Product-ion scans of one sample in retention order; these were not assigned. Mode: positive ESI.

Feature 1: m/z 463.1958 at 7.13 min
    107.086, 11
    109.065, 15
    119.086, 9
    133.101, 11
    145.101, 12
    157.101, 9
    159.117, 10
    173.097, 12
    189.092, 9
    191.107, 9
    201.127, 9
    209.132, 10
    211.112, 9
    229.123, 9
    267.140, 9
    427.214, 13
    445.179, 16
    463.203, 100

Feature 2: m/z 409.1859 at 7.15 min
    109.065, 58
    133.101, 58
    161.096, 62
    173.096, 61
    187.113, 60
    229.122, 59
    243.138, 63
    271.133, 70
    285.148, 85
    313.144, 85
    327.160, 62
    331.155, 89
    345.170, 84
    349.164, 58
    359.150, 64
    373.162, 77
    377.159, 65
    391.174, 100

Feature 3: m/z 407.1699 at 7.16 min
    119.086, 9
    145.101, 9
    241.124, 10
    255.138, 12
    269.154, 11
    283.133, 13
    297.149, 11
    301.144, 12
    315.158, 12
    325.179, 11
    329.138, 14
    343.156, 11
    347.002, 11
    371.185, 14
    375.144, 13
    389.153, 17
    389.202, 13
    407.167, 100

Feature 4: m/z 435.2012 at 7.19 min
    119.086, 19
    135.081, 21
    157.101, 18
    159.117, 17
    171.117, 18
    211.112, 18
    255.138, 21
    297.149, 21
    311.165, 23
    329.175, 18
    339.160, 18
    353.176, 18
    357.173, 23
    371.186, 29
    399.176, 28
    403.177, 21
    417.192, 31
    435.207, 100

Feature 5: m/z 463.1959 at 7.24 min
    95.085, 9
    107.086, 14
    119.085, 8
    121.101, 8
    123.080, 8
    133.101, 9
    135.081, 9
    161.096, 10
    171.117, 9
    173.097, 10
    183.117, 8
    199.112, 10
    217.122, 9
    227.107, 8
    367.193, 8
    445.181, 11
    445.225, 14
    463.202, 100

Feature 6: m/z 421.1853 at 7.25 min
    109.065, 12
    119.086, 11
    121.101, 13
    157.101, 11
    171.117, 13
    173.095, 11
    269.154, 13
    283.169, 11
    297.150, 12
    311.164, 12
    315.162, 11
    329.175, 12
    343.154, 17
    357.168, 16
    357.209, 12
    375.177, 12
    403.172, 21
    421.190, 100

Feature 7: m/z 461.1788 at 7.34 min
    95.049, 59
    105.070, 57
    109.065, 68
    119.086, 73
    121.101, 53
    123.081, 70
    135.081, 62
    145.102, 65
    159.081, 52
    165.092, 55
    189.091, 72
    229.122, 54
    365.175, 54
    379.191, 58
    415.213, 59
    417.189, 67
    425.194, 56
    443.207, 100

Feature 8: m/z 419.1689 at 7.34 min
    93.070, 6
    105.070, 7
    171.117, 7
    177.091, 7
    183.117, 6
    211.112, 6
    295.169, 7
    327.159, 7
    337.180, 7
    341.138, 6
    341.176, 9
    355.191, 8
    357.168, 7
    359.187, 6
    383.185, 10
    401.151, 10
    401.201, 9
    419.168, 100

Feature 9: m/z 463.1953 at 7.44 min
    95.049, 11
    107.086, 12
    109.101, 10
    119.086, 11
    123.081, 10
    133.101, 13
    145.102, 10
    173.096, 12
    213.128, 11
    241.122, 10
    255.138, 10
    311.128, 10
    325.143, 10
    325.178, 10
    339.159, 9
    445.183, 19
    445.231, 9
    463.201, 100

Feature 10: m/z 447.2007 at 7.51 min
    107.086, 68
    109.065, 90
    119.086, 83
    121.101, 60
    133.102, 84
    135.080, 72
    145.102, 75
    147.081, 71
    149.097, 68
    159.117, 66
    161.096, 64
    169.101, 66
    253.122, 60
    341.175, 60
    383.185, 86
    411.217, 72
    429.187, 100
    429.229, 91

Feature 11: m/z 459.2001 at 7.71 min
    93.070, 6
    107.086, 11
    119.086, 9
    121.101, 6
    137.096, 6
    145.101, 7
    159.117, 7
    161.097, 6
    171.117, 7
    173.096, 7
    173.133, 6
    185.097, 7
    201.091, 7
    397.202, 6
    413.233, 6
    427.175, 7
    441.188, 12
    459.204, 100

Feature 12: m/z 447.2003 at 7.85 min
    95.086, 53
    107.085, 52
    109.065, 49
    109.101, 49
    121.101, 47
    123.081, 41
    145.102, 57
    149.097, 43
    157.101, 50
    171.117, 52
    195.118, 44
    215.107, 53
    281.154, 46
    295.170, 47
    327.160, 44
    351.159, 50
    429.181, 100
    429.236, 55

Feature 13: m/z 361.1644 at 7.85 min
    107.085, 10
    157.101, 10
    159.117, 9
    173.096, 9
    199.111, 9
    241.122, 11
    255.139, 16
    269.154, 11
    283.133, 16
    297.149, 12
    297.186, 11
    301.144, 9
    301.179, 10
    315.159, 15
    325.180, 10
    343.154, 15
    343.191, 22
    361.163, 100

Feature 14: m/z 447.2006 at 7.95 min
    107.086, 70
    109.101, 75
    121.102, 54
    131.086, 49
    133.101, 66
    135.081, 56
    157.101, 62
    171.117, 55
    173.133, 53
    187.112, 52
    209.133, 55
    225.128, 57
    365.213, 57
    383.185, 54
    387.181, 51
    411.217, 81
    415.175, 74
    429.190, 100

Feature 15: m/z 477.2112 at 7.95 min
    93.070, 65
    95.086, 78
    97.065, 67
    107.086, 79
    109.065, 86
    119.086, 91
    121.101, 77
    123.080, 73
    133.101, 67
    135.081, 69
    145.101, 100
    147.117, 62
    157.101, 79
    159.081, 93
    161.097, 81
    191.107, 63
    197.132, 62
    279.139, 66

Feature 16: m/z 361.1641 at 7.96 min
    119.086, 9
    157.102, 10
    159.117, 8
    171.117, 10
    209.132, 10
    255.139, 8
    269.154, 11
    283.133, 9
    283.170, 8
    297.149, 13
    297.185, 9
    301.144, 12
    301.180, 8
    315.164, 11
    315.190, 10
    343.155, 14
    343.190, 19
    361.163, 100

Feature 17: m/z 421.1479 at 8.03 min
    83.049, 58
    107.086, 62
    109.101, 65
    133.101, 78
    157.101, 62
    159.117, 61
    171.117, 68
    241.123, 77
    259.133, 56
    283.133, 60
    297.149, 60
    315.160, 64
    343.153, 72
    343.191, 63
    385.202, 60
    389.158, 70
    403.171, 68
    403.220, 100

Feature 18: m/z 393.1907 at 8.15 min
    119.086, 23
    121.101, 24
    145.101, 22
    171.117, 27
    255.138, 35
    269.154, 29
    287.165, 22
    297.149, 31
    301.144, 25
    315.159, 38
    329.176, 28
    333.170, 27
    343.154, 26
    347.184, 33
    357.169, 34
    361.165, 29
    375.179, 57
    393.196, 100

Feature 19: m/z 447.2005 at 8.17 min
    81.070, 9
    95.086, 9
    105.070, 8
    107.086, 12
    109.065, 9
    121.101, 9
    123.080, 9
    135.080, 8
    163.076, 8
    171.116, 9
    173.096, 10
    187.112, 8
    201.127, 9
    351.197, 8
    369.170, 8
    429.185, 9
    429.234, 9
    447.206, 100

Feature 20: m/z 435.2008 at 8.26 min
    93.070, 65
    95.086, 69
    107.086, 84
    109.065, 61
    119.086, 66
    121.102, 78
    123.080, 93
    133.101, 70
    145.101, 76
    149.097, 68
    159.117, 74
    239.143, 69
    241.123, 61
    297.148, 100
    339.158, 68
    357.168, 60
    371.186, 72
    417.234, 61

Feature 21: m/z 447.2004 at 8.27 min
    105.070, 8
    107.085, 9
    109.065, 11
    109.101, 9
    119.086, 9
    123.081, 10
    133.101, 9
    145.101, 9
    165.091, 8
    171.117, 9
    173.097, 8
    215.107, 8
    239.144, 8
    281.156, 8
    327.158, 8
    369.169, 8
    429.179, 18
    447.205, 100

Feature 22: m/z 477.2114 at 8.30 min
    95.049, 78
    99.044, 90
    107.085, 90
    109.065, 77
    119.086, 100
    121.101, 76
    123.080, 96
    133.102, 71
    135.080, 69
    145.101, 72
    157.101, 84
    161.096, 78
    165.092, 87
    173.096, 91
    177.092, 80
    223.113, 71
    311.166, 71
    395.224, 87

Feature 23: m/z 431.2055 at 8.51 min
    81.070, 86
    95.086, 95
    109.101, 88
    131.086, 80
    157.102, 87
    159.117, 85
    161.096, 85
    173.095, 94
    175.111, 82
    190.159, 82
    197.133, 79
    251.144, 84
    311.165, 94
    353.173, 100
    369.206, 80
    395.223, 97
    399.181, 92
    413.193, 99

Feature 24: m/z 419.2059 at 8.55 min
    93.070, 42
    107.086, 58
    109.065, 59
    109.101, 47
    119.086, 44
    157.101, 47
    187.112, 43
    201.091, 41
    209.132, 40
    239.143, 44
    281.154, 41
    299.165, 41
    323.166, 49
    359.185, 47
    373.201, 51
    383.186, 60
    401.189, 100
    401.237, 52

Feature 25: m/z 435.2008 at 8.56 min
    107.086, 100
    109.101, 81
    121.101, 96
    159.118, 87
    161.097, 77
    171.117, 82
    251.143, 86
    253.122, 76
    283.169, 85
    297.148, 79
    297.183, 73
    315.160, 85
    343.154, 74
    357.170, 81
    371.186, 95
    399.219, 91
    417.188, 88
    417.233, 82

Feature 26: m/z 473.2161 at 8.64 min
    93.070, 6
    95.049, 6
    95.086, 9
    107.086, 8
    121.100, 6
    133.101, 9
    145.102, 10
    147.117, 6
    157.101, 7
    161.096, 9
    177.091, 6
    183.118, 6
    187.112, 6
    189.128, 6
    213.091, 8
    427.250, 6
    441.193, 6
    473.219, 100

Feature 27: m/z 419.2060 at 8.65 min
    95.086, 74
    121.101, 72
    145.101, 68
    173.132, 60
    183.117, 60
    211.112, 73
    213.127, 60
    250.087, 100
    253.159, 71
    281.155, 87
    295.170, 62
    313.180, 67
    327.159, 60
    327.197, 75
    341.175, 76
    369.168, 77
    383.185, 85
    387.181, 74

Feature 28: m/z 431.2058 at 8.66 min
    95.086, 69
    119.086, 100
    133.101, 56
    135.080, 58
    145.101, 52
    163.112, 51
    187.113, 62
    195.117, 67
    279.139, 63
    339.160, 51
    353.176, 53
    367.228, 69
    371.183, 62
    385.239, 68
    395.225, 61
    399.182, 56
    413.192, 59
    413.237, 63

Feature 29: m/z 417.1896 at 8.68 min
    95.086, 8
    107.086, 6
    109.065, 6
    109.102, 8
    121.102, 8
    133.101, 8
    159.117, 7
    175.112, 6
    209.132, 7
    265.159, 6
    283.136, 6
    339.197, 7
    353.212, 8
    381.166, 7
    381.208, 8
    399.177, 10
    399.219, 11
    417.188, 100

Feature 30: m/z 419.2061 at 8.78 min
    81.070, 62
    95.086, 54
    107.086, 76
    119.085, 54
    121.101, 74
    135.081, 70
    157.101, 59
    169.101, 56
    171.117, 81
    175.076, 54
    183.117, 87
    341.174, 71
    355.190, 54
    359.182, 70
    373.200, 54
    387.178, 81
    401.195, 100
    401.240, 66

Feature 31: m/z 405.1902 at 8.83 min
    107.086, 11
    109.065, 12
    119.085, 9
    133.101, 9
    145.101, 11
    149.096, 9
    159.117, 9
    171.117, 9
    267.139, 9
    299.165, 11
    327.159, 9
    341.211, 9
    359.224, 10
    369.206, 15
    373.165, 12
    387.178, 15
    387.219, 15
    405.188, 100

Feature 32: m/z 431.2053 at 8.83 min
    95.086, 9
    105.070, 6
    107.086, 10
    109.065, 9
    109.102, 7
    119.086, 9
    121.101, 8
    131.086, 8
    133.101, 9
    145.101, 7
    149.096, 6
    157.102, 8
    185.132, 9
    367.190, 9
    385.240, 8
    413.194, 11
    413.238, 7
    431.212, 100

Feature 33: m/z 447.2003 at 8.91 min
    83.049, 8
    95.085, 9
    105.070, 14
    107.085, 13
    109.065, 9
    119.086, 10
    121.101, 10
    133.101, 10
    145.101, 12
    149.096, 12
    187.112, 9
    189.128, 8
    351.198, 10
    383.222, 10
    411.217, 10
    415.174, 9
    429.227, 18
    447.198, 100

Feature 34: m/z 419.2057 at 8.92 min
    105.070, 69
    107.085, 87
    109.065, 64
    109.101, 91
    119.086, 79
    123.080, 87
    145.101, 67
    157.101, 62
    171.117, 76
    183.117, 73
    229.122, 65
    323.202, 84
    325.097, 100
    327.196, 70
    341.176, 80
    369.172, 63
    387.182, 68
    401.123, 89

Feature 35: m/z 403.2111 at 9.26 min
    105.070, 42
    107.086, 54
    109.065, 46
    121.102, 55
    143.085, 40
    157.102, 42
    169.101, 41
    187.113, 40
    189.128, 39
    209.133, 42
    223.149, 40
    225.164, 56
    227.143, 48
    311.167, 51
    325.180, 67
    339.197, 41
    357.205, 41
    385.202, 100

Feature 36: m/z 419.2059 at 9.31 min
    95.086, 10
    107.085, 14
    109.065, 10
    119.086, 13
    121.102, 9
    133.102, 13
    145.101, 12
    147.117, 9
    159.117, 12
    171.117, 9
    213.128, 10
    250.087, 20
    355.189, 10
    383.182, 10
    387.180, 13
    401.192, 9
    401.237, 12
    419.210, 100

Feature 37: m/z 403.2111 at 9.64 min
    93.070, 10
    95.086, 11
    119.086, 11
    121.102, 11
    145.101, 12
    157.101, 11
    185.096, 10
    325.180, 12
    327.194, 11
    339.196, 10
    339.233, 10
    343.190, 9
    357.205, 11
    367.191, 14
    371.188, 14
    385.200, 20
    385.242, 10
    403.216, 100

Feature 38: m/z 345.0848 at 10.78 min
    81.070, 12
    82.945, 7
    83.049, 7
    83.086, 7
    95.086, 15
    97.102, 8
    105.070, 7
    107.086, 6
    109.101, 17
    121.101, 8
    123.081, 7
    133.102, 8
    161.133, 7
    183.117, 7
    229.043, 7
    275.980, 6
    313.180, 9
    345.087, 100

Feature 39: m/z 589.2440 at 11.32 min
    133.103, 4
    213.924, 3
    485.236, 11
    529.226, 14
    589.245, 100

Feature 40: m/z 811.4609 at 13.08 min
    125.936, 1
    168.955, 1
    182.970, 2
    198.965, 4
    210.965, 1
    228.976, 2
    270.986, 15
    273.181, 4
    286.982, 4
    288.997, 4
    301.211, 4
    311.258, 1
    329.028, 22
    453.280, 1
    481.315, 1
    555.221, 35
    583.253, 25
    811.462, 100

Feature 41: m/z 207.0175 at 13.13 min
    115.964, 100
    116.972, 8
    133.975, 46
    138.980, 2
    156.991, 11
    165.991, 7
    184.002, 15
    207.018, 2

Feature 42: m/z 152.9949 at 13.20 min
    79.997, 6
    88.004, 18
    88.952, 19
    89.002, 100
    97.010, 8
    98.007, 52
    98.018, 11
    100.014, 37
    101.011, 12
    111.020, 5
    111.968, 83
    112.018, 42
    115.964, 6
    117.960, 29
    129.979, 40
    135.970, 16
    140.976, 11
    152.995, 6

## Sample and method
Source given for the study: environmental samples
Instrument: Q Exactive
Study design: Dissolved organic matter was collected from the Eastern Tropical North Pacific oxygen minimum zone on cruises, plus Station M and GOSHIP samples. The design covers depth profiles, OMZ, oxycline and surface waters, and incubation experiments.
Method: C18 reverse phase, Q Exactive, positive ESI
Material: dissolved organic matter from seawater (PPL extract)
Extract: solid phase extraction (PPL), methanol
Study: Lab ETNP 2017 and 2018
Repository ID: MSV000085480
